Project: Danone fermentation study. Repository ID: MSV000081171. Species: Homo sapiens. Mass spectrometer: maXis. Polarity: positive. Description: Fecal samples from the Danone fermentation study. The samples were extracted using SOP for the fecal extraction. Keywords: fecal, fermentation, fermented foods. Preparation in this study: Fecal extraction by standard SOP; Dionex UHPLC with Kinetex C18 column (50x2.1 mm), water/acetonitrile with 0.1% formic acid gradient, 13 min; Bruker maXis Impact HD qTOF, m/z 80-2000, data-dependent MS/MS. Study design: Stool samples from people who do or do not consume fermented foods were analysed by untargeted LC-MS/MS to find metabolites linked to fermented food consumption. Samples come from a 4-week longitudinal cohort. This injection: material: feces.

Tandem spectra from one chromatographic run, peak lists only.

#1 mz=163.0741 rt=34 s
83.0474 5
95.0465 7
105.0310 70
106.0340 12
107.0481 6
117.0535 6
133.0129 8
139.0273 7
139.9824 4
140.1012 6
163.0734 100

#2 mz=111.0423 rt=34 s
87.0009 15
88.0054 15
97.0076 29
111.0440 100

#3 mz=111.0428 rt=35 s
83.0459 3
87.0017 31
88.9489 5
96.0084 11
97.0073 5
97.9892 4
107.0152 9
111.0426 100

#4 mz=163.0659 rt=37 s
81.0679 11
82.0630 10
87.0245 11
99.0778 9
105.0322 100
106.0348 8
106.9999 11
113.9635 15
117.0531 8
127.0728 10
131.0041 9
146.0588 10
151.0525 15
152.0429 12
155.1082 9
160.0608 15
160.8589 12

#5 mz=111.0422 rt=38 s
87.0011 15
96.0086 23
97.0083 7
111.0427 100

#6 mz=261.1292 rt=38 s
101.0403 6
128.0701 7
132.0803 6
132.1005 6
176.0623 12
198.0320 5
206.0810 9
206.9267 10
209.0659 11
211.0612 6
214.0388 6
216.0327 5
219.0528 22
222.9784 6
227.1611 8
227.9681 8
233.0685 6
240.9023 8
243.1424 10
251.7976 7
257.0652 6
261.1313 100

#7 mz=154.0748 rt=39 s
84.9559 6
91.0508 7
93.0303 7
109.0674 8
110.9579 6
111.0351 11
112.0424 8
113.9619 13
114.0432 21
125.0276 6
128.0343 6
131.0181 9
131.0745 8
131.9726 13
136.0372 8
142.0241 11
152.0505 9
154.0724 100

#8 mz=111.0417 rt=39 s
87.0035 6
88.9523 3
97.0056 11
97.0238 6
106.0122 6
111.0422 100

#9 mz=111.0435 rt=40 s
86.9896 5
87.0028 9
88.0027 4
88.9521 3
89.0019 3
96.0068 10
97.0115 3
97.0515 5
100.0251 2
106.0123 3
111.0423 100

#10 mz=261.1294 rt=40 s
77.0026 7
105.0363 7
125.0251 7
129.0845 7
153.1631 5
160.0107 5
160.0928 7
163.0418 5
165.0541 7
169.0380 5
170.9376 6
189.0468 6
197.0158 7
201.0472 8
209.0712 20
215.0702 6
218.0662 6
234.9546 6
237.0797 7
250.1092 7
259.2379 6
261.1262 100

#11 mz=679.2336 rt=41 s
149.0579 2
157.0810 3
302.9068 2
319.0935 3
319.9974 2
336.3856 2
337.1060 45
338.1045 16
339.1069 2
348.4175 3
365.0757 3
365.1364 100
366.1408 22
410.1790 3
442.9068 2
444.0324 3
496.0209 3
497.9228 3
529.5605 3
543.0704 2
556.3646 2
575.1469 3

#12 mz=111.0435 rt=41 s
87.0034 9
96.0061 13
97.0111 5
99.0151 10
106.0148 6
111.0422 100

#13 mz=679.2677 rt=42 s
149.0589 5
157.0780 2
163.0507 3
297.0756 4
317.9267 3
337.1043 55
338.1063 16
339.2318 3
349.9010 3
365.1349 100
366.1386 28
372.9825 2
427.0567 3
439.8448 3
442.7481 4
446.5243 3
453.9571 3
469.0526 3
485.0602 2
547.6212 2
581.2310 4
583.1598 2

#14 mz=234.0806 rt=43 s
75.9678 41
116.9996 22
126.1334 37
130.9783 23
132.1077 34
133.0193 23
154.0549 38
155.0748 33
160.0665 28
172.9552 24
178.0563 28
181.0822 38
186.0456 32
186.9299 28
191.1274 29
193.0176 36
199.0990 30
207.0341 100
215.0512 39
215.1251 23
223.0596 27
229.7762 33

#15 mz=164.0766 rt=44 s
87.0410 29
105.0296 100
106.0354 68
117.0575 24
124.0818 32
129.0555 21
139.9853 26
140.0597 28
145.9314 22
147.9887 28
151.0358 27
151.0526 23
152.9899 33
158.0104 21
162.0708 36

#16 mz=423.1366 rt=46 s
115.0024 9
123.0406 53
139.0374 33
165.0491 22
173.0484 8
179.0796 8
180.9875 8
214.0423 8
233.0850 8
244.0579 8
261.0678 11
269.0588 8
272.0076 11
285.0517 7
290.9366 8
291.0845 100
292.0890 10
300.9169 9
313.1747 9
334.0905 11
349.0236 7
421.1604 9

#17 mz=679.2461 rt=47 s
163.0732 3
204.0871 2
243.0642 2
243.0931 2
267.0579 2
288.0307 5
330.1341 2
337.1040 39
338.1055 5
339.1158 3
362.1270 2
365.0483 3
365.1353 100
366.1148 4
366.1451 11
472.9145 2
509.9067 3
510.4591 2
510.9706 2
523.5530 3
540.0604 2
646.5302 2

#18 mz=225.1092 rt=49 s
91.0546 11
97.9540 6
105.0338 13
124.1188 9
131.9705 6
133.1006 7
137.0900 6
146.0577 6
157.0090 10
161.1089 9
163.0760 6
164.1161 7
173.0455 12
175.0192 10
183.1139 7
202.9711 7
207.1356 7
211.0412 8
215.0458 21
217.0768 7
220.9636 9
225.1099 100

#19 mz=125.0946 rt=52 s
78.9687 7
80.0564 9
83.0460 7
84.9574 36
97.0644 5
107.0559 6
107.0816 23
109.0666 8
113.0421 9
118.9154 7
125.0942 100

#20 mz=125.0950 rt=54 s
79.0518 5
83.0495 8
84.9586 13
107.0838 15
108.0778 4
110.0345 5
122.0694 6
125.0954 100

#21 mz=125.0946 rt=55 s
83.0457 16
84.9569 25
97.0484 3
107.0835 30
108.0826 3
116.9705 4
122.0276 4
122.0665 5
125.0947 100

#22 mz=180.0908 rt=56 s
81.0687 7
100.0372 10
106.0275 7
107.0888 8
118.0452 8
125.0831 6
129.1043 10
131.9743 6
132.0300 5
143.0954 6
144.1068 8
151.0343 7
154.0787 9
157.9637 5
158.1130 8
162.0793 16
168.0345 7
171.0219 8
171.0848 100
173.0496 6
177.0524 7
180.0895 55

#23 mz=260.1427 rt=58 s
87.0421 11
123.0057 7
125.0942 15
136.0272 9
143.1048 34
162.0771 14
165.0310 12
171.0848 55
180.0689 22
180.0906 100
181.0553 14
199.0582 24
205.0387 8
215.0321 8
217.0488 11
217.0741 21
218.0877 12
235.0829 8
236.0905 8
242.0701 8
250.8166 8
251.0345 7

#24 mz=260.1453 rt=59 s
95.0902 10
125.0982 9
137.0924 7
143.1044 51
151.0815 6
157.1310 7
166.8096 7
169.0485 7
171.0841 44
172.0925 8
173.8836 7
179.0467 6
180.0901 100
181.0928 9
199.0618 6
209.1135 7
217.0733 18
231.0845 8
233.0271 7
235.0791 10
243.0323 12
245.1277 7

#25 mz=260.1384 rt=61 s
84.0901 27
95.0831 30
98.9871 28
125.0957 64
143.0900 28
143.1046 68
159.0374 29
160.9392 28
162.0785 33
170.9700 26
173.0783 29
178.9523 45
179.0850 34
180.0666 32
180.0885 100
181.0843 34
199.0648 45
217.0771 99
228.0412 49
237.0329 27
243.0338 31
245.0396 33

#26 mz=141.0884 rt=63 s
83.0816 6
85.0628 5
88.0690 5
97.0613 19
97.0979 6
97.9898 7
107.0245 3
108.0840 3
109.0406 18
113.0955 4
118.0294 15
118.0468 43
123.0816 8
123.8975 5
124.0374 4
125.0952 22
126.0402 11
127.0494 100
129.0604 4
131.9740 7

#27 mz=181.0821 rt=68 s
95.0494 3
95.9749 3
97.9687 11
105.0333 8
118.0416 4
121.0872 3
126.9681 3
137.0567 4
139.0836 5
139.9615 4
140.0151 4
141.9583 7
148.9772 5
152.0255 4
152.0687 4
153.0929 5
158.9684 3
159.9691 12
167.0539 5
170.0751 4
171.0889 10
181.0818 100

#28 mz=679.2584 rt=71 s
202.8452 3
264.0569 4
308.9344 3
309.7131 3
314.8816 3
320.8701 3
337.1057 56
338.1042 10
349.2064 4
357.0065 3
359.3453 3
365.1331 100
366.1404 17
367.1382 7
387.1238 3
426.9214 3
435.0537 3
483.1253 4
488.2618 3
505.3465 3
568.2030 3
579.4598 3

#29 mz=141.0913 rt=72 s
81.0669 16
86.0313 8
95.0828 8
97.0639 100
97.9671 14
97.9892 8
98.0656 9
101.0316 14
108.0341 11
113.0942 21
113.9490 15
115.9797 11
117.0377 10
118.0447 10
123.0779 33
124.0875 8
126.0504 17
127.0529 21
129.0379 8
131.9696 13
138.0451 13
141.0880 99

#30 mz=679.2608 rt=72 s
181.9985 3
183.1031 3
197.0121 3
200.9230 3
244.7488 4
336.8688 3
337.0714 8
337.1039 62
338.1070 13
364.9484 3
365.0674 6
365.1348 100
366.0823 4
366.1392 23
367.1346 3
419.2376 3
444.1477 4
517.2262 3
518.5069 3
537.0334 3
654.5948 3
668.9644 3

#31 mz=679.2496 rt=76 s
125.0906 2
163.0739 2
204.0851 2
211.9792 2
243.0994 2
286.0507 2
321.1157 2
335.1870 2
337.0038 2
337.0645 2
337.1027 59
338.1064 11
339.1152 2
365.1358 100
366.0471 3
366.1361 13
367.1293 3
370.8364 2
409.7402 2
420.9997 2
583.8930 2
591.4219 2

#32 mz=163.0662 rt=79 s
105.0326 100
106.0516 9
119.9738 8
130.0360 11
133.0543 16
134.9535 9
139.0535 10
139.9837 17
142.0536 9
149.0006 8
149.0467 13
152.9860 10

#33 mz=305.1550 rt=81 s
81.0328 6
116.0664 6
125.0932 6
139.0606 6
149.0248 7
153.0318 6
154.1175 7
169.0570 10
171.0817 6
174.0006 7
175.1013 7
181.1562 7
192.1127 7
200.1627 7
212.9794 6
213.0963 8
236.0781 8
243.1021 7
260.0453 9
285.0838 10
303.1768 6
305.1566 100

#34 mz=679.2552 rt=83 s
126.0430 2
149.0599 2
230.9579 2
336.9921 2
337.0431 3
337.1042 54
338.1065 7
339.1226 2
340.1059 2
362.1250 2
365.1353 100
366.0672 2
366.1382 21
367.1362 3
399.0734 2
419.8892 3
466.5438 2
471.1249 2
520.1465 2
527.9280 2
565.9545 2
625.0443 2

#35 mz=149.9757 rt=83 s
77.0355 6
80.9922 8
105.0325 100
106.0359 16
122.0179 5
128.0227 10
131.9280 6
132.0033 6
134.9547 12
149.9792 34

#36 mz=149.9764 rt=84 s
77.0365 9
98.9695 5
105.0324 100
132.0023 19
134.0650 5
146.0293 6
149.9770 82

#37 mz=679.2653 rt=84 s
105.0312 3
207.0586 3
243.0773 2
283.1288 2
337.1008 51
338.1069 14
339.1147 3
344.9924 2
349.0768 2
365.1361 100
366.1394 30
367.1323 6
497.1101 2
505.2382 2
506.0375 2
519.0154 2
555.5569 3
566.0677 2
566.2610 4
580.9496 3
608.0466 4
617.6222 2

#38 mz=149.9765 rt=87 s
86.9915 9
104.9561 9
105.0317 100
106.0020 12
107.0394 11
109.0616 9
115.0098 8
119.8740 8
123.0821 15
124.0232 8
126.9976 8
131.9988 31
134.9492 11
139.9576 11
147.0488 14
149.9760 93

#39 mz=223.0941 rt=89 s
105.0322 7
106.0317 7
144.0802 8
145.0147 14
149.0168 5
156.9781 5
159.9756 9
160.9874 13
164.1079 7
168.9755 7
176.9397 6
179.0340 7
181.0359 9
191.0732 14
195.0024 7
206.9410 9
210.1745 7
215.0171 6
223.0916 100

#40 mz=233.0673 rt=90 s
105.0283 35
106.0289 47
116.9892 47
117.0382 41
168.0479 55
173.0618 92
178.9880 37
179.1068 67
186.0916 47
189.0231 55
197.0128 100
199.0115 51
204.9760 33
207.0442 67
215.0225 55

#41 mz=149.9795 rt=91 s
105.0312 100
106.0376 7
115.0741 6
120.9340 6
130.0449 9
134.9486 5
149.9765 87

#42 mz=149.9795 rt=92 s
89.0585 10
105.0333 69
106.0337 9
118.0436 12
123.0406 11
123.0774 14
127.9684 8
132.0024 14
132.9617 8
149.9766 100

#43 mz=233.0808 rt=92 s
105.0319 91
123.0418 18
138.0433 26
145.0826 32
163.0242 48
165.0186 27
168.0486 18
173.0845 23
197.0096 30
197.1160 24
201.0399 26
202.0155 24
205.0098 21
206.0367 26
209.0705 100
215.0177 31
216.1573 21
226.9671 26
227.9903 34

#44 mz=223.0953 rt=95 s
95.0469 2
105.0314 2
113.9609 2
158.0811 2
164.0698 2
166.0507 3
166.0933 3
166.9315 2
167.0218 3
169.0389 2
179.0024 4
179.1196 4
190.9616 2
192.0658 3
194.1415 2
195.0106 2
198.9504 3
202.0101 2
207.1372 3
223.0925 100

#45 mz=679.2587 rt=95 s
195.0365 3
243.0791 3
245.1308 4
253.0324 2
291.0887 3
300.7088 3
337.0492 2
337.1036 58
338.1090 14
339.1064 2
340.3338 2
365.0322 3
365.1359 100
366.1368 23
425.0770 2
445.1097 2
460.8973 3
468.0125 3
484.1084 2
517.0026 4
570.1500 4
647.2222 3

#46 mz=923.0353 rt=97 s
229.9258 9
247.9308 23
250.9126 18
319.9356 9
321.9289 41
339.9407 12
341.9294 10
432.9369 8
451.9523 8
453.9499 10
454.9383 8
545.9614 16
565.9672 44
566.9435 7
655.9738 7
658.9843 8
675.9868 9
677.9762 72
678.9831 23
789.9926 100
790.9952 17
807.9991 7

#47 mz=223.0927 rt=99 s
95.0470 10
99.0420 5
113.9637 6
119.0724 4
127.9997 5
141.9544 6
166.1243 5
167.0708 5
172.9530 4
181.0404 5
185.0455 5
197.1267 7
198.0750 5
205.0822 6
207.0589 7
221.1357 4
223.0917 100

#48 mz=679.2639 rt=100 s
105.0332 3
177.0766 2
179.0174 3
231.0471 2
266.0192 3
273.9762 2
296.1025 2
300.9281 2
332.0684 3
334.0406 3
337.1037 52
338.1040 12
339.1266 2
339.2157 2
365.1350 100
366.1380 18
367.1427 4
427.0048 3
431.9046 3
446.1668 2
455.1548 2
478.1001 2

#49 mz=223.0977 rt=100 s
105.0296 57
113.9558 57
115.0350 40
139.0066 57
142.0517 100
156.0011 71
159.9463 50
164.9226 57
169.0462 62
172.9511 50
177.0965 62
180.0677 48
183.0274 64
189.9883 48
199.0555 40
201.2320 64
202.0833 64
205.1250 83

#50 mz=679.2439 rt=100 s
189.9340 2
243.0910 3
324.9206 2
337.1045 66
338.1086 11
339.1076 3
340.2897 3
343.1136 2
355.4151 2
357.1140 2
365.0054 3
365.1348 100
366.1376 25
367.1429 4
375.9060 3
376.0679 3
395.0193 3
448.1586 2
449.1791 2
456.4156 2
467.1701 3
527.6556 3

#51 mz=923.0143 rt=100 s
229.9185 8
245.9351 6
247.9337 19
248.9173 6
249.9279 6
299.9317 7
319.9356 14
321.9284 19
339.9382 6
341.9388 8
453.9404 11
454.9413 6
543.9666 5
545.9549 6
546.9572 6
563.9618 5
565.9544 15
657.9764 8
677.9717 47
789.9888 63
790.9896 8
923.0109 100

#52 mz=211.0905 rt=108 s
105.0323 31
106.0450 8
111.0774 6
125.9877 8
128.0595 6
149.0584 100
150.0408 7
150.0615 16
152.0678 7
153.0893 9
160.9907 6
167.9937 7
168.0826 10
179.0007 9
186.9828 6
204.9810 5
206.0547 4

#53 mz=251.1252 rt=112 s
114.0551 8
123.9923 13
130.0881 6
132.0804 9
149.0547 6
175.0809 9
179.0040 10
181.0502 8
187.0677 11
189.0426 8
190.0792 11
196.0038 7
206.0615 13
206.1211 14
209.0715 8
215.0216 6
226.9155 7
228.0064 10
229.1455 9
231.0593 7
245.0843 9
251.1216 100

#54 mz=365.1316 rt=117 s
130.9977 2
149.0205 2
154.9899 2
167.0699 3
173.1510 2
179.0781 2
187.0760 2
195.0982 2
243.0903 3
249.1226 2
260.1165 2
269.1569 2
287.6848 2
305.0800 2
307.9467 2
323.1183 2
346.0866 2
347.1685 11
351.0698 2
353.2915 2
363.1594 2
365.1344 100

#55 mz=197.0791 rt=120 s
91.0448 5
105.0295 3
105.0462 9
110.0389 5
119.0804 3
123.0453 5
125.0575 28
126.0659 4
138.9837 4
139.0370 3
151.0384 86
151.0703 4
152.0423 10
153.0508 5
156.9600 5
172.9541 3
175.0640 4
179.0675 40
180.0557 5
181.0659 4
182.0600 6
197.0808 100

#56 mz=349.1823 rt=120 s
85.0281 3
135.0475 2
138.1075 3
139.0445 2
149.0610 2
150.0533 2
153.0532 11
153.0797 3
154.0629 6
172.8284 3
185.0544 5
185.0807 41
186.0320 3
186.0830 4
211.0802 3
215.1110 2
221.0711 2
279.0155 2
298.1266 3
302.7440 3
347.1705 3
349.1841 100

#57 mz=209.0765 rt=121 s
84.0784 6
93.0670 5
95.0829 5
99.0431 3
105.0346 11
124.0826 8
133.1016 6
148.0529 7
149.0602 25
170.0506 6
173.0938 6
178.0590 7
183.0611 3
187.0471 5
190.1262 6
191.0598 3
192.1045 6
192.1306 3
194.9797 3
196.1375 6
204.9730 5
209.0767 100

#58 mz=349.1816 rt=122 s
125.0569 2
136.0640 1
153.0551 4
154.0583 2
155.0662 1
163.0730 1
169.0224 1
170.0576 1
182.0654 1
185.0805 31
186.0834 4
187.0687 1
197.0092 1
224.9609 1
249.0645 1
265.1227 1
268.0624 1
287.0919 2
293.1257 1
324.0428 1
347.0362 1
349.1822 100

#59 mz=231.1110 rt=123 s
102.0500 9
118.0623 7
130.0639 13
137.9954 6
143.0675 13
146.0583 7
157.0820 14
158.0951 100
158.1207 6
159.1016 10
166.0652 6
168.0803 26
169.0823 12
187.1197 9
188.0184 7
188.0668 21
196.0695 5
204.9768 7
209.0691 5
214.0878 11
215.0217 11
231.1113 79

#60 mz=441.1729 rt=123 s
153.0249 5
154.9448 5
158.0831 5
186.0734 7
192.0707 5
197.0777 5
219.0373 6
233.0110 8
233.0762 15
238.1152 6
245.0686 6
257.0406 6
281.1469 7
311.0977 5
334.0609 5
340.1365 5
346.1002 6
420.6849 5
439.2143 6
439.3084 6
439.6563 5
441.1733 100

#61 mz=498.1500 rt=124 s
87.0428 7
115.0372 7
133.0488 16
153.0538 11
154.0609 10
185.0798 100
186.0840 11
187.0804 6
197.0749 8
209.0759 5
213.0769 4
227.0885 11
251.0820 4
281.1006 8
281.1372 4
301.0603 4
311.1115 5
317.1188 13
337.1041 7
347.1302 6
351.1073 5
498.1505 43

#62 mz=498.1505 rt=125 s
87.0401 9
107.0163 7
133.0478 16
152.0453 7
153.0549 20
178.0613 7
185.0796 100
186.0878 26
197.0766 6
209.0809 10
227.0893 12
228.0975 12
237.0192 7
259.0657 9
299.1151 12
315.0847 9
317.1273 9
337.1023 20
412.6734 7
453.1515 9
487.1574 9
498.1516 28

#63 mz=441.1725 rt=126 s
80.0436 3
105.0330 4
121.1016 3
149.0632 4
150.0675 3
185.0399 3
189.0754 3
198.0219 4
198.0456 3
204.0736 3
207.0558 3
214.9898 3
238.0657 4
292.8705 3
331.9855 4
351.9998 4
356.1222 3
361.1100 3
399.0720 4
413.0779 3
415.3293 3
441.1722 100
